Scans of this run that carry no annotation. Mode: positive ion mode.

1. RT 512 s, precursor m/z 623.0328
ProductMz;Rel. Int.
125.994;0.075
216.913;0.088
226.953;0.092
269.927;0.089
274.931;0.081
290.921;0.122
291.942;0.076
331.958;0.104
351.959;0.179
352.943;0.115
353.955;0.091
393.965;0.242
413.977;0.238
415.977;0.101
455.985;0.235
475.995;0.303
477.992;0.443
478.998;0.110
540.004;1.000
541.004;0.156
558.013;0.358
559.023;0.098

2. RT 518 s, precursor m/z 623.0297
ProductMz;Rel. Int.
158.960;0.064
216.917;0.064
245.938;0.100
290.934;0.069
292.915;0.066
311.950;0.067
331.957;0.114
351.962;0.088
352.919;0.064
353.939;0.074
393.973;0.215
413.980;0.164
415.976;0.141
455.985;0.123
458.988;0.065
475.985;0.244
476.990;0.091
477.984;0.350
478.996;0.097
540.002;1.000
558.014;0.256
623.030;0.761

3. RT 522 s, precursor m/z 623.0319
ProductMz;Rel. Int.
158.967;0.077
200.948;0.083
216.922;0.140
269.927;0.093
289.939;0.097
291.929;0.138
292.927;0.088
331.945;0.170
351.958;0.114
393.966;0.306
395.964;0.149
413.958;0.137
415.974;0.174
455.989;0.230
457.974;0.067
475.992;0.165
477.935;0.087
477.985;0.278
540.005;0.735
541.017;0.108
558.010;0.297
623.028;1.000

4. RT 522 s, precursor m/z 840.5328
ProductMz;Rel. Int.
146.981;0.536
158.965;0.109
184.075;1.000
200.930;0.071
226.949;0.455
362.926;0.088
378.896;0.097
430.847;0.079
577.505;0.071
577.537;0.116
597.457;0.132
598.450;0.073
599.489;0.194
600.500;0.099
721.476;0.095
723.502;0.201
724.518;0.076
780.570;0.234
781.562;0.144
782.562;0.278
783.537;0.099
783.573;0.089

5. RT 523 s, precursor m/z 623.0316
ProductMz;Rel. Int.
158.966;0.110
274.929;0.109
287.952;0.093
289.940;0.126
290.926;0.096
291.940;0.087
311.950;0.100
331.952;0.148
351.962;0.109
393.970;0.229
413.970;0.192
415.972;0.137
416.959;0.098
455.986;0.207
475.997;0.288
477.993;0.469
478.985;0.092
540.007;1.000
541.003;0.116
557.978;0.144
558.018;0.283
623.028;0.731

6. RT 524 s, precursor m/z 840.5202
ProductMz;Rel. Int.
146.942;0.094
146.979;0.339
158.968;0.129
184.073;1.000
185.078;0.201
186.079;0.082
200.954;0.260
226.949;0.499
362.921;0.101
378.916;0.092
575.506;0.091
577.504;0.095
597.471;0.085
599.480;0.133
721.479;0.194
723.476;0.209
724.497;0.100
780.555;0.164
782.545;0.146
782.575;0.185
783.520;0.094
783.575;0.130

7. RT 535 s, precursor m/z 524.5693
ProductMz;Rel. Int.
184.888;0.119
252.869;0.059
254.280;0.049
268.299;0.745
269.264;0.052
269.307;0.095
270.288;0.052
272.283;0.058
282.283;0.061
296.332;0.688
297.333;0.218
300.328;0.059
301.301;0.047
506.502;0.071
506.562;0.182
507.576;0.053
524.567;1.000

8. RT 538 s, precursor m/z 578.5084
ProductMz;Rel. Int.
158.965;0.075
200.949;0.050
241.074;0.066
578.506;1.000

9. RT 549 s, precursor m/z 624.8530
ProductMz;Rel. Int.
158.964;0.086
200.956;0.054
216.923;0.208
218.926;0.031
226.948;0.140
331.963;0.031
351.957;0.040
393.962;0.037
415.973;0.056
455.990;0.086
475.966;0.047
477.961;0.034
477.994;0.060
539.977;0.088
540.002;0.108
557.999;0.045
622.032;1.000
623.028;0.180

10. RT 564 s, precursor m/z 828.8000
ProductMz;Rel. Int.
158.960;0.215
184.076;0.190
200.950;0.129
216.842;0.058
216.920;0.446
218.876;0.050
218.914;0.152
226.951;1.000
242.842;0.050
260.942;0.072
294.940;0.157
336.935;0.103
352.886;0.096
354.886;0.110
362.897;0.057
362.932;0.085
364.900;0.062
420.877;0.134
430.917;0.072
488.870;0.050
649.517;0.089
773.478;0.081

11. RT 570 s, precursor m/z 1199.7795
ProductMz;Rel. Int.
176.044;0.015
216.922;0.030
218.915;0.014
226.924;0.013
226.953;0.035
336.924;0.017
362.921;0.015
396.933;0.016
404.885;0.012
447.897;0.015
498.860;0.012
592.488;0.016
619.288;0.013
783.577;0.014
792.782;0.012
1197.674;0.021
1197.769;0.025
1199.784;1.000

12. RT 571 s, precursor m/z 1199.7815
ProductMz;Rel. Int.
146.980;0.016
158.963;0.018
218.923;0.022
226.952;0.140
281.116;0.015
294.956;0.015
336.924;0.016
352.902;0.017
362.924;0.036
430.888;0.016
556.850;0.019
588.815;0.028
658.821;0.017
723.490;0.020
726.866;0.016
780.544;0.036
781.551;0.021
806.561;0.018
808.584;0.055
862.861;0.016
1197.735;0.039
1199.780;1.000

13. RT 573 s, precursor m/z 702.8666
ProductMz;Rel. Int.
158.962;0.241
200.952;0.116
216.924;0.037
226.952;1.000
228.951;0.041
294.938;0.063
362.924;0.113
430.910;0.050
499.368;0.054
645.352;0.036

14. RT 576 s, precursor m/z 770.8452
ProductMz;Rel. Int.
135.003;0.046
158.962;0.142
164.009;0.049
184.080;0.060
200.940;0.054
200.957;0.046
216.924;0.063
218.925;0.045
226.874;0.039
226.949;1.000
227.956;0.048
251.142;0.036
294.939;0.037
352.890;0.032
362.917;0.104
404.916;0.031
420.884;0.044
430.903;0.089
627.559;0.032
768.136;0.032

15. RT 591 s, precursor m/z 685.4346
ProductMz;Rel. Int.
685.435;1.000

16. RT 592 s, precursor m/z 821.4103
ProductMz;Rel. Int.
135.004;0.034
158.969;0.046
216.924;0.114
226.953;0.207
362.926;0.033
685.260;0.039
685.436;1.000
686.447;0.419
687.440;0.097

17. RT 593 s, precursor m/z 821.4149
ProductMz;Rel. Int.
153.137;0.039
156.118;0.033
158.963;0.075
162.024;0.033
176.062;0.046
200.954;0.107
216.923;0.208
218.921;0.145
226.908;0.039
226.953;0.226
243.954;0.040
311.008;0.038
352.903;0.051
488.879;0.036
490.868;0.036
685.435;1.000
686.356;0.116
686.444;0.498
687.353;0.036
687.440;0.096
688.437;0.059
726.450;0.053

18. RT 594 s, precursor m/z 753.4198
ProductMz;Rel. Int.
135.003;0.069
158.965;0.240
200.955;0.132
216.921;0.402
218.914;0.191
226.946;0.626
342.872;0.069
352.882;0.120
352.904;0.147
410.850;0.095
412.841;0.066
420.847;0.088
421.230;0.076
422.249;0.106
478.842;0.079
483.007;0.067
551.337;0.077
685.321;0.076
685.434;1.000
686.393;0.233
686.438;0.436
687.440;0.101

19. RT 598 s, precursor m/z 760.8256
ProductMz;Rel. Int.
101.071;0.040
158.963;0.086
184.073;1.000
200.951;0.035
216.921;0.164
226.950;0.496
352.900;0.033
354.899;0.030

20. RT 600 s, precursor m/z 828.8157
ProductMz;Rel. Int.
134.995;0.038
146.986;0.041
158.966;0.064
184.069;0.044
200.953;0.109
216.926;0.311
217.934;0.052
218.893;0.038
218.919;0.140
226.914;0.141
226.952;1.000
270.974;0.045
284.891;0.071
294.949;0.085
352.845;0.086
352.892;0.175
354.883;0.066
362.912;0.085
420.888;0.144
430.911;0.081
488.881;0.049
649.499;0.041

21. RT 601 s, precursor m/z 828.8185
ProductMz;Rel. Int.
158.964;0.184
200.951;0.065
216.891;0.052
216.921;0.320
217.927;0.036
218.924;0.183
226.953;1.000
227.959;0.054
270.971;0.049
284.906;0.036
294.939;0.092
336.924;0.056
352.892;0.175
353.884;0.046
354.884;0.052
362.892;0.062
362.926;0.137
420.883;0.150
422.864;0.052
422.887;0.055
430.917;0.091
649.521;0.053

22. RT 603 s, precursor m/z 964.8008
ProductMz;Rel. Int.
158.965;0.335
200.954;0.211
216.924;0.304
218.913;0.137
226.915;0.125
226.949;1.000
227.962;0.084
243.937;0.075
270.973;0.164
352.897;0.336
354.894;0.083
362.920;0.192
420.884;0.459
422.886;0.128
430.838;0.072
430.867;0.098
430.918;0.252
488.883;0.092
558.832;0.106
624.843;0.121
692.847;0.073
780.565;0.098

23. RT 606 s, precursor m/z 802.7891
ProductMz;Rel. Int.
158.946;0.075
158.967;0.167
162.052;0.056
184.065;0.155
190.924;0.100
200.917;0.058
200.953;0.284
216.924;0.098
226.882;0.061
226.950;1.000
258.898;0.053
270.978;0.128
294.938;0.135
326.901;0.068
336.932;0.068
362.907;0.119
362.932;0.131
394.881;0.076
396.877;0.076
430.913;0.091
461.031;0.054
464.886;0.069

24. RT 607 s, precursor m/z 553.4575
ProductMz;Rel. Int.
134.987;0.030
158.965;0.094
162.054;0.040
187.040;0.030
200.951;0.044
216.923;0.112
226.951;0.112
280.997;0.062
282.317;0.030
283.323;0.038
296.258;0.070
296.328;1.000
297.332;0.260
298.328;0.052
300.318;0.124
534.571;0.074
534.604;0.131
535.588;0.074
550.625;0.370
551.624;0.266
553.461;0.452

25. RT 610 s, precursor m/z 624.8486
ProductMz;Rel. Int.
134.995;0.047
158.965;0.212
200.954;0.130
216.921;0.441
218.916;0.114
226.951;0.602
294.931;0.033
331.966;0.034
352.922;0.032
391.974;0.065
413.971;0.031
415.964;0.054
455.984;0.055
475.986;0.032
477.992;0.089
539.924;0.039
540.009;0.198
553.456;0.036
621.890;0.083
622.028;1.000
622.955;0.035
623.029;0.158

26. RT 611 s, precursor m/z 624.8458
ProductMz;Rel. Int.
158.937;0.068
158.966;0.646
176.050;0.055
176.074;0.060
200.934;0.073
200.953;0.066
216.856;0.055
216.920;0.659
218.923;0.141
226.951;0.974
227.954;0.083
352.897;0.080
393.976;0.062
475.992;0.099
477.999;0.081
539.939;0.054
540.001;0.231
541.009;0.121
558.013;0.062
621.891;0.077
622.028;1.000
623.020;0.227

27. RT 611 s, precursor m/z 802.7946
ProductMz;Rel. Int.
134.991;0.047
135.007;0.043
146.979;0.067
158.947;0.118
158.963;0.116
184.070;0.082
192.924;0.087
200.952;0.178
226.907;0.092
226.950;1.000
227.935;0.053
260.952;0.119
270.971;0.173
294.938;0.098
336.936;0.045
352.899;0.073
362.913;0.085
363.937;0.042
394.873;0.042
430.903;0.102
525.169;0.047
730.088;0.043

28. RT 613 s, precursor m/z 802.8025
ProductMz;Rel. Int.
135.001;0.136
146.982;0.194
158.963;0.251
184.076;0.104
200.916;0.052
200.953;0.176
216.920;0.115
218.926;0.045
226.888;0.053
226.951;1.000
227.925;0.049
258.918;0.055
268.964;0.052
270.978;0.160
294.943;0.116
326.880;0.048
328.863;0.059
336.927;0.051
362.899;0.058
396.907;0.049
404.918;0.068
430.907;0.120

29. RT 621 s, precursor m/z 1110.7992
ProductMz;Rel. Int.
134.995;0.081
158.934;0.064
158.963;0.071
167.064;0.063
226.949;1.000
270.976;0.146
294.938;0.276
298.008;0.077
336.909;0.064
362.928;0.457
430.912;0.618
437.171;0.072
472.914;0.071
498.901;0.240
499.906;0.064
566.895;0.273
567.905;0.074
634.881;0.249
702.855;0.153
780.543;0.077
782.564;0.092
808.634;0.064

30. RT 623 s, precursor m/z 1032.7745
ProductMz;Rel. Int.
158.964;0.081
216.923;0.123
226.877;0.066
226.952;1.000
227.951;0.082
270.976;0.193
294.937;0.114
310.926;0.067
336.923;0.064
352.895;0.224
362.925;0.275
420.853;0.094
420.888;0.214
422.872;0.076
430.906;0.141
488.839;0.102
488.879;0.134
498.889;0.071
556.845;0.095
558.845;0.064
624.843;0.078
694.773;0.065

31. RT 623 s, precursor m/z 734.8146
ProductMz;Rel. Int.
135.000;0.093
158.966;0.214
190.984;0.038
200.950;0.317
218.918;0.052
226.952;1.000
243.946;0.043
250.168;0.037
258.920;0.072
270.950;0.058
270.982;0.154
284.915;0.047
294.928;0.094
298.014;0.049
326.904;0.058
362.923;0.117
394.881;0.036
420.871;0.056
430.865;0.046
463.168;0.040
556.757;0.036
566.902;0.043

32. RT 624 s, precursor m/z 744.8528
ProductMz;Rel. Int.
135.001;0.274
156.046;0.046
158.948;0.057
158.970;0.202
200.884;0.050
200.951;1.000
202.945;0.044
202.998;0.097
206.887;0.047
216.919;0.116
226.954;0.371
270.976;0.267
298.029;0.046
314.959;0.045
336.866;0.046
336.927;0.322
336.990;0.048
352.791;0.049
404.921;0.074
406.938;0.048
420.888;0.047
472.910;0.110

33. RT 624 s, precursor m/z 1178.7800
ProductMz;Rel. Int.
158.959;0.151
200.935;0.076
226.952;1.000
227.943;0.061
270.979;0.088
294.938;0.142
362.873;0.064
362.927;0.360
404.910;0.074
430.903;0.412
432.808;0.053
498.890;0.223
566.894;0.195
624.837;0.065
634.854;0.071
634.894;0.135
702.863;0.200
770.850;0.079
770.901;0.059
771.903;0.059
783.578;0.061
906.850;0.055

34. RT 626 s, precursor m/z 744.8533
ProductMz;Rel. Int.
134.998;0.182
158.006;0.041
158.965;0.107
200.890;0.037
200.951;1.000
201.949;0.038
216.922;0.067
226.912;0.067
226.950;0.392
227.951;0.054
232.877;0.039
270.886;0.045
270.972;0.339
336.924;0.378
337.935;0.042
394.891;0.042
404.900;0.057
420.882;0.055
430.912;0.039
468.250;0.042
474.925;0.053

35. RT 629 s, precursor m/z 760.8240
ProductMz;Rel. Int.
158.967;0.127
184.072;1.000
185.079;0.085
200.952;0.075
216.921;0.311
218.920;0.152
226.951;0.583
227.956;0.035
270.972;0.036
294.939;0.062
336.929;0.043
352.901;0.109
354.875;0.034
354.898;0.041
362.904;0.048
362.932;0.054
420.885;0.101
430.910;0.033
690.603;0.032
758.558;0.039

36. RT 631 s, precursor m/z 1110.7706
ProductMz;Rel. Int.
135.004;0.208
158.963;0.212
226.883;0.108
226.951;1.000
294.938;0.193
336.904;0.069
362.922;0.318
420.887;0.062
422.874;0.069
430.914;0.889
431.926;0.105
437.199;0.087
498.902;0.437
566.880;0.332
608.871;0.068
634.820;0.072
634.865;0.190
702.824;0.127
782.578;0.116
808.580;0.077
838.816;0.070
838.862;0.081

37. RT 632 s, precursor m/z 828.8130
ProductMz;Rel. Int.
158.965;0.143
200.950;0.119
216.921;0.464
218.919;0.074
226.888;0.090
226.951;1.000
227.945;0.038
243.933;0.042
270.975;0.073
286.044;0.049
294.897;0.050
294.948;0.095
352.847;0.054
352.899;0.349
354.890;0.073
354.916;0.068
362.924;0.190
420.847;0.096
420.883;0.163
422.892;0.070
430.850;0.055
430.918;0.043

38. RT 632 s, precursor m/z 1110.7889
ProductMz;Rel. Int.
135.003;0.082
158.969;0.139
226.870;0.057
226.951;1.000
270.971;0.104
294.942;0.119
352.891;0.069
362.928;0.389
430.843;0.094
430.911;0.504
432.927;0.061
472.906;0.066
498.905;0.305
566.797;0.083
566.837;0.091
566.891;0.217
569.875;0.060
634.836;0.088
702.863;0.102
770.842;0.087
782.576;0.111
783.576;0.065

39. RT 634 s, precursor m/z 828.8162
ProductMz;Rel. Int.
134.996;0.052
146.988;0.068
158.947;0.049
158.968;0.186
200.954;0.082
216.886;0.075
216.924;0.316
218.920;0.131
226.951;1.000
270.982;0.073
281.001;0.046
284.913;0.054
294.931;0.124
336.930;0.073
352.898;0.184
354.895;0.088
362.880;0.057
362.924;0.151
420.880;0.214
430.920;0.081
431.915;0.045
556.865;0.061

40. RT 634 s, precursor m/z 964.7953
ProductMz;Rel. Int.
158.968;0.169
200.947;0.090
216.924;0.183
226.950;1.000
227.960;0.070
270.979;0.083
284.906;0.071
294.920;0.122
352.889;0.289
353.888;0.059
354.889;0.090
362.922;0.251
420.875;0.198
422.894;0.103
430.904;0.257
462.871;0.058
488.879;0.076
490.853;0.066
498.915;0.074
514.896;0.063
624.834;0.059
783.496;0.076

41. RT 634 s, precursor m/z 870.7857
ProductMz;Rel. Int.
135.004;0.076
158.968;0.247
200.949;0.179
216.899;0.045
216.923;0.070
226.952;1.000
227.954;0.083
228.952;0.075
260.951;0.065
270.971;0.137
294.926;0.050
294.945;0.068
326.898;0.055
327.993;0.051
336.933;0.116
362.895;0.064
362.930;0.193
394.883;0.088
404.919;0.063
420.862;0.049
420.894;0.048
430.910;0.156

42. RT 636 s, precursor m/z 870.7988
ProductMz;Rel. Int.
158.962;0.185
200.954;0.257
216.919;0.114
226.907;0.125
226.948;1.000
227.951;0.059
243.945;0.052
270.973;0.172
272.045;0.056
294.937;0.111
296.993;0.058
298.030;0.048
336.924;0.079
338.950;0.049
362.885;0.066
362.925;0.342
394.884;0.066
430.907;0.193
431.903;0.060
466.897;0.063
541.891;0.058
583.869;0.056

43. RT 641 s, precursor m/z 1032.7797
ProductMz;Rel. Int.
134.988;0.076
158.962;0.097
200.925;0.058
200.955;0.134
216.921;0.170
226.950;1.000
284.913;0.058
294.904;0.070
294.935;0.082
336.924;0.062
352.885;0.208
354.887;0.100
362.883;0.061
362.920;0.312
404.911;0.064
420.826;0.061
420.882;0.272
422.874;0.112
430.907;0.247
488.874;0.074
556.844;0.131
624.840;0.064

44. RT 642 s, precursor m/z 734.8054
ProductMz;Rel. Int.
135.001;0.147
158.966;0.388
200.933;0.048
200.957;0.165
202.982;0.062
216.927;0.053
226.949;1.000
260.949;0.061
270.975;0.161
294.942;0.112
312.040;0.051
324.871;0.041
330.035;0.039
352.907;0.037
362.934;0.182
430.910;0.060
670.615;0.044

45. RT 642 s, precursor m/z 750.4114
ProductMz;Rel. Int.
135.001;0.135
136.006;0.068
158.963;0.253
184.070;0.102
200.955;0.221
216.925;0.210
218.917;0.081
226.954;0.987
243.935;0.056
244.974;0.062
255.001;0.061
270.975;0.310
294.948;0.068
352.902;0.062
384.863;0.085
386.854;0.056
709.383;1.000
710.379;0.319
711.301;0.100
711.374;0.487
712.376;0.108
712.404;0.119

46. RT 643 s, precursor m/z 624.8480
ProductMz;Rel. Int.
135.000;0.039
148.938;0.045
158.966;0.359
200.954;0.109
216.919;0.235
217.913;0.037
218.925;0.117
226.891;0.038
226.950;0.662
282.979;0.032
284.252;0.034
289.932;0.042
352.945;0.056
413.979;0.067
455.985;0.057
475.983;0.042
477.974;0.078
540.012;0.176
557.983;0.086
558.022;0.043
622.033;1.000
623.028;0.226

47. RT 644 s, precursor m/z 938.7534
ProductMz;Rel. Int.
158.966;0.246
200.951;0.089
216.916;0.053
226.953;1.000
227.955;0.052
243.946;0.048
269.980;0.058
270.972;0.095
294.884;0.069
294.932;0.122
326.896;0.066
336.914;0.052
362.924;0.253
394.858;0.047
396.903;0.044
430.914;0.216
432.891;0.052
462.883;0.043
464.915;0.064
498.910;0.055
528.864;0.056
808.589;0.044

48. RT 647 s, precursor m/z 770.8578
ProductMz;Rel. Int.
158.965;0.125
226.952;1.000
227.959;0.069
294.946;0.064
362.924;0.138
430.912;0.047
704.628;0.031

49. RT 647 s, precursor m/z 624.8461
ProductMz;Rel. Int.
149.027;0.053
158.904;0.038
158.965;0.335
200.952;0.145
216.921;0.430
218.917;0.198
226.908;0.055
226.949;0.511
289.947;0.043
294.944;0.044
351.963;0.040
362.920;0.038
393.960;0.070
395.980;0.045
457.976;0.053
475.975;0.074
477.979;0.161
540.000;0.132
621.857;0.051
621.917;0.082
622.030;1.000
623.043;0.212

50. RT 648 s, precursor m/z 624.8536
ProductMz;Rel. Int.
135.007;0.082
158.963;0.444
200.953;0.203
202.021;0.055
216.886;0.107
216.922;0.674
218.920;0.174
226.950;0.773
270.986;0.069
331.943;0.125
354.873;0.053
393.976;0.067
413.970;0.191
415.966;0.060
455.965;0.094
457.984;0.058
477.971;0.061
478.005;0.079
540.006;0.259
558.034;0.076
622.035;1.000
623.040;0.354

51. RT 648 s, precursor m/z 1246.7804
ProductMz;Rel. Int.
158.960;0.139
226.952;1.000
227.956;0.135
270.981;0.120
294.938;0.107
362.925;0.215
430.912;0.478
431.913;0.061
438.966;0.066
472.911;0.061
498.827;0.078
498.890;0.274
566.891;0.366
634.876;0.158
635.933;0.064
702.862;0.195
703.890;0.072
770.851;0.189
782.564;0.088
838.820;0.096
906.841;0.075
1042.856;0.068

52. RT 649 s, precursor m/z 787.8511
ProductMz;Rel. Int.
146.982;0.053
158.968;0.153
175.038;0.040
176.069;0.039
184.073;1.000
185.075;0.076
200.951;0.104
216.918;0.047
226.954;0.700
243.943;0.089
244.978;0.047
270.946;0.058
270.973;0.074
294.944;0.061
312.044;0.056
312.960;0.040
313.050;0.038
352.888;0.038
358.953;0.040
362.927;0.107
447.910;0.050
448.946;0.038

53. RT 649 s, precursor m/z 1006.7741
ProductMz;Rel. Int.
134.996;0.067
146.985;0.101
158.964;0.175
200.953;0.090
226.950;1.000
227.957;0.095
243.946;0.070
258.912;0.057
270.970;0.071
294.949;0.192
312.015;0.057
336.918;0.063
362.921;0.236
364.932;0.055
396.859;0.058
430.908;0.415
431.905;0.070
464.868;0.077
472.921;0.055
498.916;0.060
599.843;0.058
782.584;0.068

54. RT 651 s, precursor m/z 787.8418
ProductMz;Rel. Int.
158.946;0.078
158.966;0.132
176.073;0.070
184.073;1.000
185.074;0.091
200.950;0.095
216.919;0.082
226.952;0.708
227.941;0.061
243.942;0.182
244.975;0.073
269.996;0.058
270.927;0.099
270.965;0.122
294.931;0.124
298.870;0.089
311.005;0.076
312.997;0.075
362.918;0.207
379.917;0.100
447.900;0.080
472.904;0.125

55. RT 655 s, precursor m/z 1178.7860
ProductMz;Rel. Int.
158.968;0.184
226.951;1.000
227.954;0.062
270.974;0.091
294.940;0.287
362.844;0.068
362.926;0.759
430.916;0.700
431.911;0.093
462.870;0.067
488.858;0.077
498.907;0.562
562.908;0.086
566.803;0.109
566.883;0.369
567.895;0.080
634.872;0.317
635.853;0.107
702.869;0.341
770.788;0.081
770.834;0.155
838.857;0.103

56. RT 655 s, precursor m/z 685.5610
ProductMz;Rel. Int.
107.965;0.035
109.106;0.034
135.003;0.065
148.955;0.032
158.962;0.060
192.908;0.035
200.949;0.077
218.914;0.069
226.953;0.214
308.964;0.033
317.209;1.000
318.172;0.032
318.211;0.230
319.202;0.061
336.927;0.049
370.372;0.033
411.132;0.036
619.466;0.038

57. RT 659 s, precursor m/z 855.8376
ProductMz;Rel. Int.
135.004;0.106
158.964;0.164
174.953;0.075
177.015;0.075
200.952;0.090
226.952;1.000
227.949;0.076
270.985;0.136
294.938;0.125
312.034;0.139
314.991;0.077
336.921;0.158
362.876;0.084
362.928;0.367
379.922;0.095
380.918;0.079
380.958;0.101
430.894;0.199
447.031;0.081
447.900;0.079
448.960;0.075
566.883;0.070

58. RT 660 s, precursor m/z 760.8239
ProductMz;Rel. Int.
134.996;0.152
158.964;0.231
176.069;0.051
184.072;1.000
185.076;0.080
200.954;0.100
216.922;0.282
218.917;0.117
221.066;0.051
226.950;0.957
227.966;0.051
270.983;0.082
294.944;0.048
310.938;0.048
336.931;0.068
352.902;0.086
354.891;0.063
362.916;0.060
430.858;0.059
430.914;0.064
488.871;0.081
691.522;0.052

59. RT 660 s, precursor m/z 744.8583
ProductMz;Rel. Int.
135.001;0.236
158.967;0.186
161.023;0.055
200.906;0.054
200.952;1.000
226.948;0.502
228.947;0.052
268.968;0.068
269.983;0.141
270.974;0.777
271.976;0.059
294.936;0.066
334.960;0.053
336.887;0.068
336.925;0.400
378.877;0.055
404.872;0.055
404.913;0.068

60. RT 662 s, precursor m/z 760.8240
ProductMz;Rel. Int.
134.017;0.037
135.000;0.056
158.964;0.096
175.027;0.037
184.075;1.000
185.075;0.056
186.973;0.032
200.951;0.055
216.925;0.456
218.918;0.162
226.898;0.054
226.952;0.846
270.974;0.096
283.959;0.031
294.936;0.081
336.931;0.054
352.895;0.120
353.051;0.037
354.904;0.032
362.930;0.100
420.870;0.083
420.944;0.037

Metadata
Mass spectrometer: maXis
Method: positive mode LC-MS/MS, maXis
Run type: blank
Project: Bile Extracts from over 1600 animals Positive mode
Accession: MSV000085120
